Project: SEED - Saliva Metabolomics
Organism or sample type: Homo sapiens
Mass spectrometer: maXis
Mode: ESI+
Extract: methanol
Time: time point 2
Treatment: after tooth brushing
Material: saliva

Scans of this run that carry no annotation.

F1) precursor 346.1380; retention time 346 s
136.9223 = 1000
154.9336 = 633
172.9434 = 318
190.9565 = 182
225.1548 = 57
305.1129 = 49
208.9651 = 46
341.1308 = 46
243.1616 = 46
323.1214 = 44
261.1743 = 42

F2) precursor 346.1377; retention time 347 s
136.9225 = 1000
154.9330 = 543
172.9438 = 250
190.9542 = 214
341.1346 = 93
323.1210 = 81
305.1134 = 66
85.0304 = 61
138.9196 = 46
243.1628 = 46

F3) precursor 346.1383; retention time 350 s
136.9230 = 1000
154.9334 = 653
172.9446 = 396
190.9539 = 217
323.1199 = 87
341.1319 = 47
305.1112 = 43
225.1600 = 42

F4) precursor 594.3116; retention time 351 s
311.1284 = 1000
142.9401 = 167
312.1320 = 126
329.1407 = 69
313.1294 = 43

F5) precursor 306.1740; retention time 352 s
136.9233 = 1000
154.9331 = 897
172.9425 = 340
190.9553 = 164
138.9206 = 110
174.9428 = 93
261.1750 = 84
156.9292 = 81
244.1689 = 58
208.9700 = 55

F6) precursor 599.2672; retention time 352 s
311.1288 = 1000
142.9400 = 196
312.1327 = 188
313.1261 = 102
329.1382 = 63
599.2674 = 58

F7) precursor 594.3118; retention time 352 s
311.1288 = 1000
142.9403 = 189
312.1334 = 132
313.1263 = 49

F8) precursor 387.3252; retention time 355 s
136.9233 = 1000
154.9338 = 603
172.9445 = 421
341.1333 = 333
323.1234 = 200
305.1119 = 182
190.9563 = 144
115.0872 = 127
138.9199 = 87
359.1458 = 83
116.0709 = 74
342.1372 = 67
268.2659 = 57
225.1557 = 42

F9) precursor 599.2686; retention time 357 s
311.1294 = 1000
312.1332 = 172
142.9407 = 163
313.1279 = 151
329.1401 = 62

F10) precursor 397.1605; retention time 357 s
131.0031 = 1000
149.0144 = 917
228.9726 = 694
246.9832 = 572
167.0259 = 188
154.9337 = 133
136.9243 = 131
122.0224 = 92
397.1600 = 84
264.9941 = 79
112.9923 = 66
107.0883 = 62
210.9584 = 62
172.9472 = 56
306.1132 = 55
230.9696 = 54

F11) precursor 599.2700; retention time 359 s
311.1299 = 1000
142.9399 = 210
312.1332 = 192
313.1293 = 111
599.2701 = 73
329.1379 = 61

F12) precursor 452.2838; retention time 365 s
311.2628 = 1000
312.2938 = 702
313.2991 = 217
121.1034 = 120
228.9716 = 101
135.1194 = 99
95.0870 = 89
131.0059 = 85
149.1339 = 77
237.2231 = 75
83.0857 = 71
280.2680 = 70
109.1026 = 68
110.0730 = 66
246.9826 = 58
164.9852 = 56
97.1059 = 47
397.1648 = 45
107.0880 = 44
219.2154 = 44
415.1749 = 41
139.1138 = 40

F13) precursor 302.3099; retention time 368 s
302.3107 = 1000
284.2993 = 180
106.0881 = 91
88.0754 = 82
258.2823 = 60
172.9574 = 39
282.2815 = 32

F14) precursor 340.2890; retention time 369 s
280.2693 = 1000
262.2556 = 429
263.2418 = 381
281.2715 = 160
238.2543 = 136
252.2722 = 114
81.0713 = 99
95.0868 = 96
298.2793 = 86
83.0869 = 56
136.9338 = 54
133.1013 = 51
135.1205 = 47
97.1029 = 44

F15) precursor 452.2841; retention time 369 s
311.2636 = 1000
312.2671 = 239
280.2681 = 212
237.2256 = 53
155.0133 = 48
281.2729 = 44

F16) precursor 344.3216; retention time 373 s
308.2993 = 1000
278.2895 = 413
306.2856 = 292
309.3046 = 175
290.2893 = 168
288.2761 = 108
276.2753 = 88
79.0566 = 50
82.0684 = 47
279.2941 = 45
310.3083 = 44
291.2927 = 42
307.2898 = 41

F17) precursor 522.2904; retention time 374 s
337.2786 = 1000
338.2825 = 283
173.0239 = 170
98.9859 = 132
155.0125 = 131
350.2734 = 129
88.0416 = 116
263.2403 = 101
95.0873 = 72
109.1033 = 59
106.0531 = 52

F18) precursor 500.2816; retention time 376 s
361.2795 = 1000
337.2798 = 213
362.2820 = 180
203.1826 = 157
120.9679 = 120
164.0107 = 100
457.2392 = 98
119.0879 = 97
133.1035 = 91
147.1194 = 85
129.0571 = 83
93.0722 = 74
91.0559 = 73
269.2302 = 66
135.1191 = 64
121.1041 = 62
157.1044 = 60
161.1354 = 59
105.0727 = 58
145.1049 = 54
95.0875 = 53
330.2845 = 52

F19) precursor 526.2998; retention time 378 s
385.2800 = 1000
386.2827 = 271
481.2391 = 138
131.0885 = 118
361.2796 = 100
105.0719 = 100
93.0722 = 96
164.0113 = 94
119.0876 = 90
91.0563 = 85
133.1034 = 84
120.9683 = 82
383.2616 = 78
145.1044 = 75
107.0879 = 74
159.1200 = 63
95.0875 = 63
79.0563 = 60
81.0716 = 59
143.0875 = 57
117.0724 = 56
171.1183 = 45

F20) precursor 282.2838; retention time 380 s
282.2837 = 1000
264.2726 = 493
252.2735 = 434
81.0711 = 101
95.0872 = 73
96.0831 = 67
253.2751 = 59
265.2770 = 59
262.2597 = 58
83.0873 = 57
82.0666 = 56
93.0705 = 49
79.0555 = 47
107.0866 = 41
121.1024 = 37
110.0982 = 36
69.0711 = 29
109.1037 = 29
83.0521 = 28
77.0386 = 25
236.2439 = 23
94.0651 = 21

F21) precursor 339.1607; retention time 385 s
142.9406 = 1000
339.1607 = 434
133.0683 = 101
144.9360 = 60
123.0784 = 51
143.9414 = 42

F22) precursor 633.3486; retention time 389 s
339.1609 = 1000
142.9401 = 172
340.1633 = 169
341.1606 = 44
357.1702 = 42

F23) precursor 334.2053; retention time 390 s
136.9229 = 1000
154.9331 = 723
172.9439 = 357
190.9549 = 183
156.9296 = 97
208.9684 = 88
269.1761 = 62
140.9167 = 53
138.9166 = 44

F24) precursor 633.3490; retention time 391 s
339.1606 = 1000
142.9402 = 184
340.1639 = 182
341.1589 = 50

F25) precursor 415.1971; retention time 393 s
136.9233 = 1000
154.9345 = 712
172.9449 = 398
369.1641 = 378
190.9546 = 282
351.1542 = 259
333.1444 = 258
387.1790 = 101
370.1666 = 50
156.9271 = 50
208.9639 = 49
138.9207 = 47

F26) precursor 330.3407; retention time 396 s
330.3396 = 1000
154.9340 = 267
136.9228 = 252
312.3301 = 110
172.9468 = 93
106.0873 = 69
190.9528 = 38
88.0757 = 34
253.1935 = 33
310.2482 = 31
313.3316 = 30
102.0924 = 30
70.0656 = 24

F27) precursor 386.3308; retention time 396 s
133.0665 = 1000
134.0698 = 114
85.0299 = 105
386.3309 = 43

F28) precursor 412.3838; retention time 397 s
312.2941 = 1000
255.2349 = 909
412.3822 = 376
313.2972 = 228
136.9236 = 187
154.9349 = 184
272.2617 = 171
256.2386 = 160
102.0930 = 134
172.9452 = 117
369.1656 = 67
85.0665 = 60
333.1442 = 57
190.9569 = 52

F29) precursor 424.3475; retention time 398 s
424.3471 = 1000
85.0302 = 812
144.1045 = 215
131.0028 = 119
246.9823 = 108
149.0140 = 84
228.9728 = 80
86.0329 = 58
95.0882 = 51
245.2290 = 42
81.0708 = 35
133.1022 = 34

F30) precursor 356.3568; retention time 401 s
356.3567 = 1000
338.3473 = 143
106.0883 = 63
102.0925 = 31
88.0777 = 27
339.3478 = 23
354.2979 = 23
312.3315 = 18
97.1035 = 8
294.3219 = 7
309.2392 = 7
322.3200 = 7
313.3245 = 7
323.3170 = 7
337.2631 = 6

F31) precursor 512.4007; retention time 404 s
312.2938 = 1000
255.2354 = 516
313.2979 = 243
512.3989 = 242
123.1188 = 142
184.0769 = 113
102.0932 = 113
256.2389 = 73
338.3091 = 60
429.3240 = 43

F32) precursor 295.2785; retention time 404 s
295.2778 = 1000
293.2990 = 150
96.0694 = 91
109.0789 = 78
110.0788 = 44
158.1927 = 35
107.0862 = 32

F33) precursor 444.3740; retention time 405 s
444.3720 = 1000
85.0298 = 572
271.2096 = 236
253.1953 = 145
144.1040 = 124
145.0508 = 117
367.2854 = 66
159.1206 = 50
175.1145 = 49
171.1214 = 42
110.0723 = 39
157.1028 = 38
145.1039 = 37
164.9869 = 36
131.0898 = 35
213.1674 = 35
153.1294 = 34
137.1004 = 32
189.1321 = 30

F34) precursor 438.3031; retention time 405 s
266.2879 = 1000
284.2997 = 293
267.2955 = 233
98.9870 = 177
155.0137 = 133
438.2988 = 120
337.2793 = 93
285.3057 = 85
164.9858 = 75
245.2272 = 62
364.2631 = 60
95.0872 = 58
338.2816 = 52
339.1623 = 51
140.0696 = 46
81.0727 = 44
91.0553 = 44
119.0860 = 43
135.1195 = 41
198.0539 = 41

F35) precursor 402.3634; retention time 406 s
283.2672 = 1000
284.2695 = 244
400.3466 = 203
323.2537 = 126
85.0294 = 79
402.3600 = 66
341.2708 = 61

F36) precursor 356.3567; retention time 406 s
356.3558 = 1000
338.3447 = 141
310.3177 = 73
88.0785 = 49
312.3303 = 43
337.2693 = 43
121.1061 = 37
354.3047 = 32
311.3181 = 30

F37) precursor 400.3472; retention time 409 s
85.0300 = 1000
400.3480 = 584
341.2731 = 118
199.0750 = 88
144.1057 = 78
283.2668 = 61
142.9406 = 57
83.0854 = 46
98.9857 = 46

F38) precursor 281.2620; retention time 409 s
281.2628 = 1000
184.0755 = 194
104.1089 = 86
162.9489 = 75
136.9323 = 71
95.0862 = 70
112.9931 = 67
180.9593 = 56
238.2597 = 54
86.1001 = 49
118.9219 = 32
216.9805 = 32
266.2870 = 25
154.9448 = 24
93.0703 = 23
172.9518 = 23
181.0267 = 21
149.0153 = 21
131.0034 = 21
166.0679 = 21
150.0418 = 19
125.0008 = 19

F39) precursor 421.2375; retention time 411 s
419.1872 = 1000
421.2369 = 452
321.1479 = 334
146.9846 = 289
221.0591 = 189
203.0458 = 79
285.1114 = 63
98.9860 = 57
120.9688 = 56
365.2072 = 52
322.1535 = 41

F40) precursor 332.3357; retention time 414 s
332.3346 = 1000
240.2720 = 816
91.0561 = 725
241.2746 = 110
282.3176 = 93
312.3304 = 45
119.0855 = 40
92.0597 = 38

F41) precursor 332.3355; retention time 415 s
332.3352 = 1000
240.2716 = 883
91.0556 = 736
241.2747 = 167
119.0881 = 86
79.0572 = 49
312.3297 = 43

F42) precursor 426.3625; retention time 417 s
426.3619 = 1000
85.0302 = 998
367.2889 = 120
144.1046 = 100
265.2548 = 66
95.0861 = 50
309.2821 = 46
297.2155 = 42

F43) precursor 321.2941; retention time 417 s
321.2948 = 1000
122.0839 = 103
121.0760 = 61
135.0919 = 56
228.9833 = 45
163.1259 = 36
184.0764 = 33
139.0914 = 31
111.0575 = 31
123.0885 = 28
98.9887 = 27
97.0779 = 27
172.9531 = 25
236.2377 = 24
280.3072 = 22
319.3233 = 22
293.2656 = 21
303.2821 = 21

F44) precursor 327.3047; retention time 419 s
266.2878 = 1000
327.3057 = 574
284.2986 = 363
95.0866 = 204
267.2921 = 155
109.1032 = 106
275.1597 = 62
81.0725 = 60
105.0729 = 59
212.2395 = 54
268.3017 = 48
67.0576 = 45

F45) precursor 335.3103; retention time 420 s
335.3099 = 1000
136.1014 = 179
149.1099 = 55
135.0937 = 46
191.1589 = 23
150.1149 = 23
177.1400 = 22
139.0881 = 17
281.2612 = 17
137.1069 = 17
153.1049 = 13
163.1253 = 13
317.2973 = 12
111.0588 = 12
110.0983 = 11
136.0784 = 11
219.1852 = 9
205.1746 = 8
292.3059 = 7

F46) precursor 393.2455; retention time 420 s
155.0126 = 1000
379.2845 = 613
98.9857 = 474
298.2256 = 163
297.2382 = 115
156.0163 = 97
95.0877 = 94
312.2912 = 66
109.1019 = 56
85.1018 = 55
227.0434 = 53
335.2582 = 53
255.2345 = 51
239.2420 = 50
202.1107 = 46

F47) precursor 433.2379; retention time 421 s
433.2392 = 1000
313.2774 = 857
195.0048 = 287
314.2830 = 165
415.2275 = 158
353.2693 = 109
315.2842 = 98
431.2498 = 78
120.9676 = 72
95.0876 = 50
85.0309 = 42
354.2718 = 42
417.2329 = 36
176.9944 = 34

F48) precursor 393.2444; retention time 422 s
155.0121 = 1000
98.9864 = 455
379.2831 = 224
95.0860 = 112
109.1027 = 72
298.2232 = 58
325.2750 = 45
97.1023 = 43

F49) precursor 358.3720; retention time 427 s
358.3719 = 1000
340.3607 = 132
106.0875 = 64
88.0768 = 46
341.3637 = 32
102.0927 = 18
314.3463 = 18
70.0674 = 9
310.2423 = 7

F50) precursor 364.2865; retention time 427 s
364.2849 = 1000
349.2653 = 175
157.1058 = 69
195.1173 = 61

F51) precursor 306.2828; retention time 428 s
264.2717 = 1000
136.9333 = 530
154.9443 = 333
192.9594 = 249
210.9710 = 247
172.9547 = 223
304.3043 = 161
265.2754 = 146
190.9677 = 112
118.9226 = 104
246.9919 = 73
82.0668 = 73
131.0870 = 72
80.0537 = 63
93.0734 = 62
195.9507 = 58
228.9809 = 56
180.9137 = 53

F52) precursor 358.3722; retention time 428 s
358.3722 = 1000
310.2425 = 236
340.3600 = 122
356.2481 = 67
106.0879 = 61
311.2367 = 58
88.0778 = 54
309.2414 = 50
341.3666 = 36
127.0342 = 22
314.3463 = 18
102.0927 = 17
312.2430 = 14
356.2874 = 14
70.0662 = 12
296.3366 = 10

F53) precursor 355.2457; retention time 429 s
309.2394 = 1000
355.2464 = 378
310.2441 = 203
127.0345 = 63
340.3617 = 59
311.2350 = 54
106.0874 = 50
142.9402 = 43

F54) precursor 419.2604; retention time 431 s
155.0120 = 1000
98.9859 = 516
121.1025 = 137
83.0875 = 136
93.0737 = 110
81.0722 = 87
97.1043 = 74
315.2261 = 73
265.2568 = 69
79.0566 = 62
95.0838 = 52
109.1017 = 51
156.0137 = 47
167.1441 = 47
135.1159 = 44
107.0871 = 43
271.1990 = 41

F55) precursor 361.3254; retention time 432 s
361.3256 = 1000
359.3747 = 78
136.1013 = 75
358.3694 = 62
135.0934 = 52
149.1091 = 52
191.1556 = 29
119.0874 = 27
343.3159 = 25
110.0988 = 23
163.1263 = 21
177.1364 = 19

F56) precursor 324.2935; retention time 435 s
186.2243 = 1000
322.3332 = 576
321.3344 = 246
95.0856 = 222
81.0725 = 156
113.0187 = 135
306.2789 = 123
187.2295 = 122
184.2044 = 88
91.0523 = 70
140.0677 = 69

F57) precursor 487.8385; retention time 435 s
133.0880 = 1000
89.0628 = 844
485.3426 = 477
177.1147 = 465
375.2024 = 353
333.1872 = 337
184.0764 = 281
173.0217 = 260
419.2336 = 238
166.0942 = 226
427.2513 = 226
131.0686 = 219
289.1650 = 182

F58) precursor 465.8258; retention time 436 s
133.0885 = 1000
333.1934 = 569
89.0611 = 560
177.1131 = 393
294.3198 = 321
85.0291 = 240
144.0803 = 201
437.2047 = 190
463.3116 = 171
184.0757 = 146
85.1025 = 140
233.0789 = 131
178.1155 = 121
221.1408 = 119
419.2186 = 114
377.2213 = 109
111.1184 = 107
399.2901 = 105
156.9654 = 99
83.0875 = 93
261.1325 = 93
289.1600 = 93

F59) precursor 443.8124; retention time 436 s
313.2767 = 1000
169.0275 = 425
89.0611 = 378
133.0880 = 328
113.0012 = 276
134.9836 = 260
423.2311 = 237
177.1158 = 167
289.1658 = 163
314.2791 = 154
209.0209 = 148
333.1914 = 130
124.9392 = 126
441.2377 = 86
424.2299 = 86
437.2394 = 78
353.2700 = 76
375.2007 = 71
144.0804 = 69
315.2876 = 65
377.2189 = 64
95.0866 = 54

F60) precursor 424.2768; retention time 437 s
169.0282 = 1000
313.2771 = 997
113.0015 = 677
314.2790 = 298
424.2761 = 286
324.3292 = 69
133.0881 = 58
109.1014 = 55
85.1045 = 42
